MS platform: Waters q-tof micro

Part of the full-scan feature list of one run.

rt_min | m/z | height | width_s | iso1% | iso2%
9.04 | 1045.909 | 1.8e3 | 3 | - | -
9.04 | 1165.946 | 1.5e3 | 4 | 74 | -
9.04 | 1040.956 | 5.5e3 | 4 | 76 | 39
9.04 | 1145.022 | 4.6e3 | 4 | 88 | 46
9.04 | 752.729 | 3.5e3 | 2 | 49 | -
9.04 | 1098.950 | 3.0e3 | 4 | 36 | -
9.04 | 884.825 | 2.6e3 | 1 | - | -
9.04 | 1055.967 | 2.2e3 | 2 | 74 | -
9.04 | 909.818 | 1.8e3 | 2 | - | -
9.04 | 1113.908 | 1.7e3 | 2 | - | -
9.04 | 1012.909 | 1.6e3 | 3 | - | -
9.05 | 1092.990 | 9.9e3 | 3 | 73 | 33
9.05 | 1119.007 | 9.4e3 | 3 | 80 | 37
9.05 | 1042.981 | 1.7e3 | 4 | - | -
9.05 | 1140.944 | 1.6e3 | 3 | - | -
9.05 | 993.882 | 1.1e4 | 4 | 77 | 29
9.05 | 1029.954 | 3.9e3 | 3 | 71 | 30
9.05 | 877.722 | 3.3e3 | 2 | 61 | 25
9.05 | 1171.034 | 1.9e3 | 6 | 79 | 52
9.05 | 862.744 | 1.8e3 | 3 | 46 | -
9.05 | 908.817 | 1.8e3 | 2 | - | -
9.05 | 861.745 | 2.8e3 | 3 | 76 | 30
9.06 | 1066.974 | 6.7e3 | 3 | 74 | 33
9.06 | 1139.933 | 2.3e3 | 4 | - | -
9.06 | 1098.936 | 1.7e3 | 3 | 68 | -
9.06 | 1009.856 | 7.1e3 | 4 | 67 | 43
9.06 | 1097.947 | 3.1e3 | 4 | - | -
9.06 | 909.833 | 2.3e3 | 3 | 61 | -
9.06 | 1113.920 | 2.2e3 | 5 | - | -
9.06 | 1071.930 | 2.1e3 | 3 | 79 | 38
9.07 | 887.764 | 4.6e3 | 3 | 55 | -
9.07 | 903.736 | 4.4e3 | 3 | 80 | 32
9.07 | 1087.900 | 1.5e3 | 3 | 99 | 42
9.07 | 1095.010 | 2.1e3 | 1 | - | -
9.07 | 1114.917 | 1.6e3 | 5 | - | -
9.08 | 1004.939 | 2.0e3 | 4 | 38 | -
9.08 | 965.922 | 1.6e3 | 4 | - | -
9.08 | 186.223 | 1.4e3 | 3 | 23 | -
9.08 | 991.947 | 2.1e3 | 1 | 33 | -
9.08 | 1119.992 | 2.1e3 | 2 | - | -
9.09 | 1094.995 | 2.1e3 | 1 | - | -
9.09 | 967.868 | 8.2e3 | 4 | 78 | 22
9.09 | 1003.941 | 3.3e3 | 6 | - | -
9.09 | 983.843 | 7.3e3 | 3 | 68 | 34
9.10 | 985.869 | 1.7e3 | 1 | - | -
9.10 | 1035.859 | 1.5e3 | 2 | 57 | -
9.10 | 708.510 | 1.4e3 | 3 | - | -
9.10 | 430.912 | 1.5e3 | 14 | - | -
9.10 | 991.934 | 1.4e3 | 2 | - | -
9.10 | 362.926 | 1.4e3 | 9 | - | -
9.12 | 941.853 | 4.2e3 | 2 | 49 | 21
9.12 | 186.224 | 1.4e3 | 2 | - | -
9.12 | 936.896 | 9.8e3 | 2 | 64 | 20
9.12 | 957.826 | 3.5e3 | 3 | 63 | 27
9.12 | 958.824 | 2.5e3 | 3 | 39 | 37
9.12 | 1028.958 | 1.5e3 | 3 | - | -
9.12 | 722.501 | 1.4e3 | 1 | - | -
9.14 | 1002.941 | 2.5e3 | 5 | - | -
9.14 | 326.378 | 1.6e3 | 11 | - | -
9.17 | 1093.983 | 1.4e3 | 3 | - | -
9.17 | 722.510 | 2.0e3 | 10 | - | -
9.17 | 925.856 | 1.8e3 | 2 | 49 | -
9.18 | 976.926 | 3.0e3 | 3 | - | -
9.18 | 920.901 | 2.0e3 | 4 | 56 | -
9.19 | 301.142 | 1.8e3 | 8 | - | -
9.19 | 977.924 | 3.0e3 | 3 | - | -
9.19 | 978.944 | 2.6e3 | 1 | 63 | -
9.20 | 978.934 | 3.2e3 | 2 | 50 | -
9.21 | 1148.041 | 6.1e3 | 4 | 45 | -
9.21 | 1023.910 | 1.4e3 | 2 | - | -
9.21 | 1125.975 | 3.1e3 | 4 | 97 | -
9.21 | 1141.949 | 2.6e3 | 4 | 87 | -
9.21 | 894.885 | 2.0e3 | 2 | 47 | -
9.21 | 1116.950 | 2.0e3 | 2 | - | -
9.21 | 993.948 | 1.6e3 | 2 | - | -
9.21 | 1121.022 | 1.0e4 | 4 | 83 | 41
9.21 | 1068.990 | 7.8e3 | 4 | - | -
9.21 | 1047.930 | 3.9e3 | 4 | - | -
9.21 | 1070.995 | 3.4e3 | 3 | - | -
9.21 | 1173.050 | 3.0e3 | 5 | 83 | -
9.22 | 1147.037 | 6.7e3 | 4 | - | -
9.22 | 1063.903 | 3.5e3 | 5 | 61 | 43
9.22 | 1149.046 | 2.7e3 | 4 | 48 | -
9.22 | 1073.946 | 2.6e3 | 4 | - | -
9.22 | 1151.997 | 2.3e3 | 4 | 88 | -
9.22 | 1089.921 | 2.2e3 | 4 | 80 | -
9.22 | 1168.977 | 1.6e3 | 4 | - | -
9.22 | 1095.005 | 9.7e3 | 4 | - | -
9.22 | 1037.889 | 4.3e3 | 4 | - | -
9.22 | 1115.929 | 2.5e3 | 1 | 93 | 47
9.22 | 1115.941 | 2.6e3 | 4 | - | -
9.22 | 1039.896 | 1.7e3 | 4 | - | -
9.22 | 1075.930 | 1.5e3 | 3 | - | -
9.23 | 1069.994 | 6.4e3 | 4 | - | -
9.23 | 1099.963 | 3.5e3 | 4 | 81 | -
9.23 | 1145.017 | 1.8e3 | 3 | 83 | -
9.23 | 1151.980 | 1.7e3 | 1 | - | -
9.23 | 1096.011 | 7.7e3 | 4 | 43 | 13
9.23 | 1021.915 | 7.2e3 | 4 | 73 | -
9.23 | 1038.892 | 3.6e3 | 4 | - | -
9.23 | 1074.942 | 2.8e3 | 3 | - | -
9.23 | 1057.985 | 2.6e3 | 4 | 66 | -
9.24 | 1048.933 | 3.0e3 | 5 | - | -
9.24 | 936.855 | 2.3e3 | 3 | - | -
9.24 | 858.806 | 7.1e3 | 2 | 71 | 19
9.24 | 867.794 | 2.4e3 | 2 | 71 | -
9.24 | 889.781 | 9.4e3 | 3 | 61 | 20
9.24 | 1119.011 | 1.4e3 | 2 | 102 | -
9.24 | 925.854 | 1.4e3 | 2 | - | -
9.25 | 905.751 | 8.1e3 | 3 | 65 | 27
9.25 | 780.758 | 2.4e3 | 2 | 46 | -
9.25 | 893.818 | 2.1e3 | 3 | 61 | 21
9.25 | 864.766 | 1.8e3 | 2 | - | -
9.25 | 722.525 | 1.4e3 | 2 | - | -
9.25 | 1059.008 | 1.5e3 | 3 | - | -
9.26 | 995.900 | 8.5e3 | 3 | 63 | 29
9.26 | 931.768 | 6.2e3 | 2 | 81 | -
9.26 | 937.852 | 2.1e3 | 3 | 63 | -
9.26 | 781.755 | 1.4e3 | 3 | - | -
9.26 | 1011.872 | 5.5e3 | 3 | - | -
9.26 | 913.844 | 2.6e3 | 3 | 23 | -
9.27 | 915.795 | 6.6e3 | 3 | 63 | 22
9.27 | 992.950 | 6.9e3 | 4 | - | -
9.27 | 1037.876 | 2.2e3 | 2 | - | -
9.27 | 1012.875 | 3.9e3 | 3 | 42 | 17
9.27 | 1031.972 | 3.2e3 | 3 | 66 | -
9.27 | 933.764 | 1.5e3 | 2 | - | -
9.29 | 969.882 | 4.6e3 | 2 | 59 | -
9.29 | 1056.990 | 2.7e3 | 4 | - | -
9.29 | 985.858 | 3.9e3 | 2 | - | -
9.29 | 1005.963 | 1.8e3 | 6 | 65 | -
9.30 | 1083.005 | 1.5e3 | 3 | 72 | -
9.31 | 1030.979 | 3.0e3 | 2 | - | -
9.31 | 1057.994 | 1.5e3 | 1 | - | -
9.33 | 301.140 | 1.6e3 | 12 | - | -
9.33 | 1004.955 | 1.8e3 | 4 | - | -
9.34 | 1170.991 | 1.4e3 | 3 | - | -
9.35 | 1030.965 | 1.4e3 | 2 | - | -
9.35 | 722.511 | 1.8e3 | 2 | - | -
9.35 | 1169.983 | 1.9e3 | 5 | - | -
9.36 | 1155.009 | 1.6e3 | 2 | - | -
9.36 | 1095.999 | 1.5e3 | 1 | - | -
9.36 | 948.929 | 1.4e3 | 3 | - | -
9.36 | 1150.053 | 4.0e3 | 7 | - | -
9.36 | 1112.032 | 2.0e3 | 7 | - | -
9.36 | 1100.028 | 1.5e3 | 3 | - | -
9.37 | 1101.978 | 4.2e3 | 4 | 68 | -
9.37 | 1073.012 | 6.5e3 | 4 | - | -
9.37 | 1149.053 | 4.3e3 | 7 | - | -
9.37 | 1117.952 | 3.3e3 | 5 | - | -
9.37 | 1127.992 | 2.9e3 | 4 | 88 | 32
9.37 | 1143.961 | 2.5e3 | 4 | 88 | 58
9.37 | 1154.009 | 2.1e3 | 6 | - | -
9.37 | 1119.960 | 1.5e3 | 1 | - | -
9.37 | 1138.045 | 1.4e3 | 3 | 88 | -
9.37 | 1076.960 | 4.6e3 | 4 | 44 | -
9.38 | 1123.035 | 7.5e3 | 4 | 90 | 46
9.38 | 979.948 | 1.5e3 | 1 | - | -
9.38 | 1118.955 | 3.5e3 | 3 | 38 | -
9.38 | 1049.945 | 7.3e3 | 4 | 81 | 32
9.38 | 1075.959 | 6.1e3 | 4 | - | -
9.38 | 1091.935 | 5.3e3 | 4 | 73 | -
9.38 | 1175.064 | 2.6e3 | 5 | 94 | -
9.39 | 1065.921 | 5.8e3 | 4 | 84 | 37
9.39 | 1074.017 | 2.2e3 | 3 | 27 | -
9.39 | 1113.033 | 1.8e3 | 6 | - | -
9.39 | 722.504 | 2.2e3 | 4 | - | -
9.40 | 1087.024 | 2.0e3 | 5 | 31 | -
9.40 | 1093.937 | 1.6e3 | 3 | - | -
9.41 | 1023.930 | 5.0e3 | 3 | 75 | 24
9.41 | 195.122 | 1.5e3 | 30 | - | -
9.42 | 895.829 | 2.0e3 | 3 | 78 | -
9.42 | 1039.901 | 3.3e3 | 4 | - | -
9.42 | 919.817 | 1.5e3 | 3 | 35 | -
9.42 | 907.765 | 3.7e3 | 3 | - | -
9.43 | 917.808 | 5.9e3 | 3 | - | -
9.43 | 1046.988 | 3.0e3 | 2 | - | -
9.43 | 860.822 | 3.0e3 | 2 | 66 | -
9.43 | 933.782 | 6.5e3 | 3 | 73 | 29
9.43 | 891.794 | 3.6e3 | 2 | 69 | -
9.43 | 1040.906 | 2.4e3 | 3 | - | -
9.43 | 1087.045 | 1.8e3 | 4 | - | -
9.43 | 1111.040 | 1.7e3 | 1 | - | -
9.43 | 1169.982 | 1.6e3 | 1 | - | -
9.43 | 908.768 | 2.4e3 | 3 | 48 | -
9.44 | 943.824 | 2.7e3 | 3 | 71 | 25
9.44 | 1085.021 | 3.4e3 | 4 | 88 | -
9.44 | 959.795 | 2.7e3 | 4 | 86 | 46
9.44 | 935.796 | 1.4e3 | 3 | - | -
9.45 | 992.958 | 8.8e3 | 2 | 76 | -
9.45 | 1175.064 | 1.9e3 | 2 | - | -
9.45 | 430.914 | 1.4e3 | 13 | - | -
9.45 | 997.914 | 2.3e3 | 2 | 81 | 32
9.45 | 1013.885 | 2.1e3 | 2 | 67 | -
9.46 | 1059.002 | 3.7e3 | 4 | 103 | 52
9.46 | 1064.964 | 1.6e3 | 2 | - | -
9.47 | 1079.933 | 1.5e3 | 3 | 62 | -
9.48 | 1032.984 | 2.0e3 | 2 | - | -
9.48 | 1169.977 | 1.4e3 | 1 | - | -
9.51 | 976.962 | 1.8e3 | 2 | 32 | -
